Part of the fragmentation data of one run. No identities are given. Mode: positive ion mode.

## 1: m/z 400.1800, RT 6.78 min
383.145/181
373.133/266
372.188/244
359.122/191
359.076/149
329.754/271
319.204/159
294.209/181
289.152/595
280.140/181
271.175/324
260.049/181
259.082/181
253.085/186
252.098/154
244.176/165
214.084/149
213.128/239
212.104/223
210.159/250
201.128/159
198.151/191
195.121/185
180.102/175
176.115/159
166.134/218
166.097/175
141.088/218
135.087/448
135.078/999
111.045/149
110.107/175
109.099/181
108.098/175
107.051/175
99.043/335

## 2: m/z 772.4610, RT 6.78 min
772.470/999
756.441/291
755.474/241
755.429/728
709.294/148
702.002/143
663.751/210
661.266/286
605.726/200
548.369/162
529.351/267
487.763/167
473.552/215
464.208/210
461.262/229
434.197/148
423.366/200
397.242/177
353.215/329
307.199/143
255.161/215
209.114/215
183.110/262
177.114/565
177.107/191
165.104/282
165.092/182
165.084/272
133.088/454
133.083/346
122.066/234
121.065/797
113.061/158
89.065/560
89.060/309
87.050/315

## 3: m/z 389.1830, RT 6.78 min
372.220/369
371.321/452
371.188/678
354.172/357
349.213/535
349.157/868
343.193/511
330.071/511
327.211/404
325.181/381
310.163/345
308.069/464
307.199/392
307.150/440
303.119/333
282.113/999
247.141/464
243.095/321
241.184/321
228.145/428
225.172/583
220.136/868
218.157/404
209.168/583
205.107/428
191.140/523
187.111/500
151.080/369
133.097/333
126.132/606
126.090/440
121.074/642
120.081/440
114.095/523
97.064/547
72.079/333

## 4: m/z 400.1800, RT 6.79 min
360.143/78
359.151/113
357.097/105
354.262/109
345.754/107
337.169/87
330.226/70
319.096/70
317.145/70
287.142/76
277.098/75
263.139/66
259.050/95
241.088/194
228.148/74
223.169/87
219.145/66
210.103/107
207.076/84
203.068/93
194.094/82
172.078/80
167.122/82
152.088/72
141.082/82
135.083/999
133.107/126
125.025/72
124.055/82
107.048/74
105.078/119
99.049/196
99.043/134
91.054/87
86.102/76

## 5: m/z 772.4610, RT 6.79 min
772.468/999
758.601/95
756.438/115
755.454/135
755.432/153
754.404/154
736.398/133
731.155/92
728.520/110
727.303/115
720.862/257
714.338/107
710.347/225
702.369/115
695.396/101
690.461/115
675.478/133
600.008/159
548.331/124
529.117/115
497.467/115
480.187/202
439.249/124
319.163/161
311.184/147
309.200/95
297.181/128
213.122/98
209.129/110
192.119/202
165.096/115
149.029/219
133.091/301
131.073/216
119.094/98
89.058/104

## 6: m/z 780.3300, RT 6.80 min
771.112/82
763.346/106
762.342/76
753.361/97
745.889/49
722.054/42
720.965/49
718.329/91
695.317/43
686.708/52
635.162/42
612.301/48
561.253/49
560.252/448
557.228/124
535.130/76
516.235/99
516.195/81
515.245/111
515.228/391
498.219/75
498.188/49
437.190/53
433.146/90
416.164/73
410.257/49
398.140/43
378.132/46
270.097/249
269.110/131
269.089/999
251.083/112
249.123/64
225.066/46

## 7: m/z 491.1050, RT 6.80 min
482.701/262
473.266/203
456.247/256
455.132/212
445.314/262
437.138/481
417.179/362
414.356/219
401.758/325
400.307/212
390.206/206
373.656/187
369.077/294
349.167/187
343.175/999
338.216/231
338.161/212
310.142/306
308.213/262
292.145/194
277.146/450
246.196/194
233.078/206
220.185/281
215.112/206
213.151/219
207.139/237
203.089/187
175.066/325
170.089/250
149.095/325
138.125/287
135.081/225
112.109/262
105.072/219
97.067/181

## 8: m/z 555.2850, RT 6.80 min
537.321/687
537.301/785
533.316/500
515.219/593
511.161/732
497.261/671
497.219/874
496.293/749
492.255/655
474.237/562
473.763/484
463.255/640
439.994/593
412.743/578
406.248/546
388.122/609
375.208/484
372.209/811
333.182/531
305.144/515
291.109/671
281.219/640
253.125/624
249.155/531
247.060/593
225.032/515
192.138/640
189.169/999
188.109/562
182.167/827
170.091/671
165.050/578
151.100/593
97.071/562

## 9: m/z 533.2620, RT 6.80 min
533.263/999
524.772/136
515.338/117
504.271/158
493.238/114
492.745/275
492.241/114
473.267/114
473.211/202
464.943/129
448.245/186
443.306/167
429.194/114
427.803/123
407.203/120
407.065/120
400.265/199
395.195/193
362.185/155
357.275/117
355.304/183
337.131/117
303.080/123
287.206/120
266.114/244
265.122/121
265.107/182
250.122/148
231.118/161
213.197/123
210.153/136
207.065/281
205.083/126
199.116/171
155.078/159
96.082/136

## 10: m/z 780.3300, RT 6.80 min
780.333/213
763.596/42
763.458/52
752.336/40
739.772/60
735.157/49
561.254/109
560.266/129
560.245/173
515.226/383
504.181/48
416.164/114
311.194/59
270.096/155
269.095/999
195.118/61
159.087/45

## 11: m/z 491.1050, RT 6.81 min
482.777/265
474.268/380
474.220/226
473.260/230
473.203/504
473.091/292
471.230/460
433.707/230
403.205/292
399.179/345
392.123/256
391.173/964
391.153/398
371.218/292
366.654/327
341.775/221
341.175/301
331.704/310
329.188/999
329.059/265
313.123/292
307.158/486
300.190/265
283.066/248
281.109/256
262.137/230
259.151/230
253.100/265
233.143/221
233.071/248
196.170/248
189.175/248
155.134/248
145.104/380
132.054/327
99.045/221

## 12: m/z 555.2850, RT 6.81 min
555.287/999
537.247/316
528.249/104
515.275/107
496.298/126
474.212/145
474.182/117
469.797/104
459.250/110
451.232/123
446.231/117
436.109/104
434.216/110
421.255/221
368.135/114
355.146/107
340.257/114
311.186/98
306.129/117
301.182/104
287.081/142
274.165/132
269.139/117
260.070/117
257.146/249
248.170/95
242.135/110
242.122/120
225.065/155
184.132/107
121.099/110
89.068/401

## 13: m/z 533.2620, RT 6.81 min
524.794/940
524.279/598
516.320/416
516.280/379
516.236/328
513.300/299
512.783/692
511.793/445
504.785/515
504.761/640
504.271/999
454.201/561
445.225/364
419.193/386
393.222/394
391.183/439
387.190/459
335.123/350
312.254/299
305.164/364
266.114/279
256.225/328
249.122/313
228.164/284
227.095/284
214.206/394
207.066/816
196.104/335
186.120/445
184.170/291
176.042/291
173.080/335
171.110/321
149.096/284
143.107/291
123.079/299

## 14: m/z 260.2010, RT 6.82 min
245.231/105
245.118/216
242.159/98
218.159/134
218.105/168
217.180/118
216.173/183
203.176/115
202.163/203
202.072/197
197.055/95
192.081/154
189.151/138
188.161/180
187.111/144
179.163/151
178.160/999
175.144/183
175.127/193
174.132/219
174.122/138
167.040/108
161.062/205
149.067/121
148.116/98
147.099/190
144.093/131
141.017/193
135.106/99
134.093/95
133.064/121
128.061/98
120.085/527
115.058/94
105.033/219
95.076/105

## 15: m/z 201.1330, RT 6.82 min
190.954/88
189.969/62
188.972/259
186.153/82
186.138/203
173.133/59
173.126/78
172.138/61
172.123/232
171.117/721
159.119/999
159.076/86
158.117/147
157.102/274
156.092/123
154.079/64
152.064/90
145.109/60
145.099/351
145.069/192
144.093/362
144.078/122
143.087/309
142.085/118
141.105/56
141.066/154
133.105/254
131.086/139
129.072/164
129.061/71
128.074/92
128.067/83
117.068/149
115.053/75
105.070/138
91.051/74

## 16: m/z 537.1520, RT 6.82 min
519.434/70
510.763/59
509.251/74
502.346/110
501.239/104
500.293/85
498.726/61
493.314/74
478.251/72
464.260/135
455.225/59
439.179/68
406.227/71
396.275/70
388.105/104
387.130/78
379.212/66
341.677/146
334.104/63
309.175/63
307.129/68
305.104/999
292.163/59
266.109/85
265.109/573
255.051/65
238.105/55
231.144/97
217.128/131
207.143/59
207.066/61
184.077/63
154.086/68
151.095/55
149.025/85
140.104/74

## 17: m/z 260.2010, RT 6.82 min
245.216/292
230.195/272
230.101/237
219.165/221
217.195/513
216.174/749
216.088/221
215.086/339
214.130/237
204.090/332
204.079/323
203.171/694
202.168/615
201.050/323
190.152/284
188.148/323
175.136/536
174.129/445
173.102/442
165.073/244
161.071/585
161.060/999
160.113/363
159.123/284
148.116/252
141.078/221
135.108/505
134.096/205
134.068/323
133.071/475
133.065/396
128.062/331
118.920/378
118.071/592
105.032/867
93.071/221

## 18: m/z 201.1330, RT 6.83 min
190.954/211
188.981/208
188.967/159
186.148/207
186.137/140
186.110/123
174.140/105
173.132/109
171.121/999
160.125/163
159.121/259
159.113/291
158.109/186
157.108/185
157.101/368
146.117/105
144.094/296
144.082/132
143.083/121
142.078/293
141.078/109
133.104/96
131.086/427
130.071/94
129.070/159
128.065/197
127.051/109
119.096/155
119.083/128
117.074/303
117.067/166
115.065/205
115.055/107
105.077/182
91.057/136
75.026/100

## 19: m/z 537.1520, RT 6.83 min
537.158/376
528.750/147
519.326/151
519.285/448
492.358/154
479.125/140
459.249/151
456.283/165
443.075/129
433.224/129
421.253/129
391.209/154
388.197/165
350.160/136
345.204/168
328.197/136
313.284/237
307.155/147
306.106/473
305.113/280
305.099/999
297.971/143
297.157/172
291.133/197
277.154/219
265.152/211
265.105/416
249.125/133
237.106/176
232.195/140
207.071/183
207.062/387
200.155/133
195.122/265
133.065/154
107.056/251

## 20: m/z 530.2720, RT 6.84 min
521.290/483
501.769/999
501.295/268
495.164/275
490.046/268
483.247/221
481.253/248
473.232/221
470.309/262
451.378/221
428.219/302
417.230/355
406.816/731
396.864/376
363.212/369
334.203/215
321.132/221
302.177/369
275.127/376
273.187/221
270.279/268
266.106/248
261.135/241
253.147/396
253.139/342
207.137/322
199.068/268
197.087/423
163.115/355
145.110/275
131.068/215
123.081/275
114.092/248
83.058/228

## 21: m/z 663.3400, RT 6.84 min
645.446/411
641.250/726
639.836/451
620.432/356
620.351/383
619.481/369
614.369/629
608.255/465
594.333/534
586.380/438
580.650/465
571.675/411
556.173/356
545.261/493
523.338/944
510.724/424
506.310/506
506.070/356
444.278/369
421.349/438
421.165/520
415.267/411
415.158/671
392.214/671
362.240/356
360.109/547
355.152/657
322.181/369
315.216/397
301.142/356
277.157/849
261.146/383
227.079/493
224.112/383
143.101/383
133.085/999

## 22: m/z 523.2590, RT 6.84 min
523.255/999
512.790/58
505.289/61
482.245/72
451.179/63
447.208/67
430.725/89
422.260/58
422.216/72
411.189/77
409.202/73
408.204/73
401.281/104
393.202/96
377.201/166
372.248/75
319.163/68
299.158/61
297.173/56
291.157/106
274.725/63
258.132/133
257.025/63
255.084/65
251.129/99
251.084/61
250.147/94
235.123/60
233.156/65
212.165/80
212.136/68
208.125/109
208.104/80
203.143/85
174.039/102
123.083/67

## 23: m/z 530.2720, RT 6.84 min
521.781/402
521.280/523
513.314/392
513.204/372
501.768/685
471.202/372
470.193/372
455.088/999
441.263/411
438.232/372
435.218/480
415.291/421
410.307/362
382.091/362
379.234/490
336.275/627
295.092/519
290.128/509
287.217/431
277.114/382
271.154/362
267.779/450
266.083/343
223.113/343
210.100/343
209.115/607
191.116/357
181.088/579
179.096/539
163.109/891
145.113/822
143.109/509
123.086/460
108.049/490
99.083/343

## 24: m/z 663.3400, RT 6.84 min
655.226/602
630.549/265
628.776/438
617.135/296
610.707/397
604.403/354
599.421/265
586.220/336
560.325/306
532.741/367
528.322/602
512.213/979
493.200/336
490.303/285
477.732/275
406.172/265
403.232/438
355.157/489
340.380/367
317.189/438
317.082/306
315.099/285
308.119/357
277.014/377
265.115/316
265.067/316
253.141/296
246.136/357
230.136/275
228.163/306
212.142/714
188.112/999
160.025/275
149.067/306
133.085/459
108.053/500

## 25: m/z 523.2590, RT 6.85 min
501.864/323
495.258/245
477.241/215
463.275/269
449.216/556
425.313/293
423.262/227
418.249/251
418.206/269
416.090/197
393.206/245
393.093/243
391.189/299
349.203/203
332.022/311
289.134/209
283.236/197
265.126/197
261.044/251
257.147/215
251.087/215
241.113/425
240.138/999
237.107/209
221.116/227
207.073/437
201.201/197
195.101/305
188.082/227
166.106/293
150.062/239
143.106/197
141.098/287
139.043/299
125.057/197
98.096/197

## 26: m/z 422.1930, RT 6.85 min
422.188/658
405.339/619
387.261/370
364.191/380
363.184/451
333.209/525
293.119/496
283.167/621
275.831/340
275.173/644
269.224/496
269.160/348
265.152/533
261.196/436
229.198/400
228.090/570
223.128/326
204.114/436
203.183/562
201.170/409
191.182/355
191.103/370
161.133/348
159.117/429
155.107/303
123.118/540
121.102/881
112.119/321
109.099/429
107.085/348
105.070/355
99.081/326
99.043/474
95.088/999
81.074/694
77.043/318

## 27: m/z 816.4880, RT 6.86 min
816.497/999
812.231/96
808.880/77
808.530/94
802.838/122
800.471/176
799.487/234
795.706/62
786.396/71
774.411/71
772.495/62
745.403/71
707.839/71
680.935/116
664.131/79
662.379/62
595.278/64
517.302/66
510.956/66
475.101/88
464.246/71
414.164/109
386.231/62
301.133/109
265.169/77
235.096/124
219.110/115
209.115/92
177.113/287
165.096/110
165.089/123
164.119/84
133.087/321
131.071/60
121.062/139
89.060/194

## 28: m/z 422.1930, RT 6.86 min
413.775/366
405.215/357
382.156/486
377.110/999
376.207/431
375.209/385
365.335/357
334.208/642
307.145/440
285.199/412
279.158/458
263.170/898
255.209/553
243.215/587
224.143/532
215.184/706
205.204/421
203.182/376
201.166/687
189.178/678
187.147/477
185.081/421
175.148/724
159.115/357
151.076/412
149.128/516
133.087/385
123.114/513
123.042/440
121.102/513
119.085/376
109.112/440
105.073/449
95.088/357

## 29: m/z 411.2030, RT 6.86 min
411.200/190
371.132/52
358.287/67
355.083/341
353.233/52
352.211/59
330.176/67
304.229/187
299.172/44
297.037/999
292.237/57
278.146/41
238.169/44
226.219/41
215.063/50
207.075/317
207.062/42
189.066/169
189.055/663
167.032/50
156.106/43
149.024/635
137.058/49
135.082/108
129.077/46
123.084/41
121.067/41
121.062/56
114.087/40
112.111/48

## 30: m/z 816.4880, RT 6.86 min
816.498/999
801.048/114
800.516/209
799.338/110
777.312/103
776.346/165
770.473/114
760.150/110
758.304/279
702.290/158
684.319/139
676.956/110
660.277/235
618.397/194
559.662/132
547.675/132
543.311/121
528.258/264
433.181/110
389.186/103
309.195/154
309.169/110
281.158/187
235.133/125
225.077/136
177.113/286
165.087/150
163.082/202
133.094/213
133.087/136
131.083/158
121.067/191
113.097/183
93.070/143
89.065/169
89.058/204

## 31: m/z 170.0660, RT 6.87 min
168.091/269
155.074/58
153.076/45
152.064/193
143.071/73
141.077/72
128.066/207
127.052/45
94.053/49
93.058/999
92.050/244
88.986/41
65.043/96

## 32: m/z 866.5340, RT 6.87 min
866.536/999
851.541/53
850.513/191
849.508/503
838.409/50
827.205/44
780.931/55
778.299/38
761.439/71
718.406/39
678.169/46
675.372/60
655.379/107
651.349/43
549.253/44
469.269/71
453.118/50
437.182/36
437.143/56
435.258/45
431.257/39
416.166/65
399.391/33
394.203/33
319.208/66
291.146/58
281.211/44
275.192/43
157.119/41
143.105/48
133.089/39
133.072/109
113.101/34
113.096/78
99.048/64
99.043/42

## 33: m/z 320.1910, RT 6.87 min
320.195/82
303.232/110
303.214/69
281.059/163
279.163/71
275.224/171
275.072/141
274.219/999
263.160/259
263.130/124
262.163/153
256.214/135
256.201/73
252.038/69
247.179/108
247.167/73
214.176/94
205.162/67
201.123/80
179.065/90
175.145/67
157.106/118
146.102/108
145.103/82
141.071/92
137.102/69
130.064/124
120.085/296
120.079/330
119.076/135
119.068/90
118.068/106
115.067/100
107.091/77
105.069/185
99.045/90

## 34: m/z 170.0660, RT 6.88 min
156.094/62
155.077/109
154.070/62
153.072/179
152.060/103
142.083/45
141.084/41
141.072/140
129.070/74
128.067/250
128.059/166
127.052/63
115.051/112
93.058/999
92.049/260
88.979/49
65.037/62

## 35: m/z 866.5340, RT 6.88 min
866.531/999
851.526/190
850.499/538
849.511/627
831.963/142
831.408/89
809.174/406
769.265/104
757.294/99
729.289/114
727.705/96
725.887/109
710.348/117
688.891/84
655.400/115
620.200/102
563.204/300
514.287/84
475.092/261
437.195/96
437.164/91
437.145/117
363.192/104
321.212/91
275.192/144
215.086/89
205.121/168
201.145/94
177.115/86
161.081/122
135.079/84
133.088/102
117.056/124
99.079/102
99.051/441
99.044/217

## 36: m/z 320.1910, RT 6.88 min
303.244/71
303.154/54
279.214/71
279.130/173
275.232/201
275.081/69
274.219/999
263.166/361
262.176/55
256.224/337
256.209/159
249.093/73
238.143/50
223.103/88
221.206/65
221.136/54
189.006/59
183.858/50
179.075/140
175.029/54
154.077/54
153.088/74
149.143/88
135.127/87
135.053/57
134.096/57
130.070/104
130.065/73
121.086/57
121.068/156
120.093/57
120.081/118
105.068/76
103.053/83
91.058/50
91.053/76

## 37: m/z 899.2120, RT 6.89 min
899.209/999
882.226/12
881.210/8
881.171/7
842.003/8
626.294/8
470.085/8
469.100/49
469.082/139
411.042/13
352.995/11

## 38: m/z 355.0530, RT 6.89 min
338.181/57
337.242/46
298.051/44
298.039/134
297.040/999
189.055/86
149.032/167
149.024/678
121.030/57

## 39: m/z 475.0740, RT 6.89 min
457.264/63
457.194/56
448.164/101
448.142/57
447.142/268
440.096/74
418.062/96
417.058/999
415.170/56
397.302/55
392.295/56
375.299/60
359.038/56
359.017/332
333.229/56
299.157/57
287.114/60
269.055/69
269.045/51
268.217/64
265.123/86
265.107/140
259.101/52
251.029/77
243.118/138
234.215/62
230.054/83
229.049/415
207.071/58
207.062/78
196.182/54
189.058/73
171.010/121
165.073/53
149.023/67
114.092/151

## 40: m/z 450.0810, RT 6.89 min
433.304/88
414.228/51
412.039/71
411.034/317
393.192/71
365.044/61
356.089/67
355.080/62
354.005/61
352.995/999
349.178/74
301.095/66
299.152/54
298.056/124
297.042/180
266.114/62
265.118/79
265.106/137
209.076/66
208.075/75
208.065/65
207.067/890
204.989/105
204.979/155
193.095/69
189.057/119
181.086/56
159.125/48
150.027/91
149.032/260
149.025/788
131.051/48
123.042/70
121.038/58
121.031/135
120.083/93

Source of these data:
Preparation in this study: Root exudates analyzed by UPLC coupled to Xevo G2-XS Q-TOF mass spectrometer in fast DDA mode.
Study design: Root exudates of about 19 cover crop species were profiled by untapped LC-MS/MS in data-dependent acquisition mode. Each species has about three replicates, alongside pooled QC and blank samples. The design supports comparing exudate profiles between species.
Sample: run type: pooled QC
Data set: CoverCrop RootExudates LCMS/MS DDA
MassIVE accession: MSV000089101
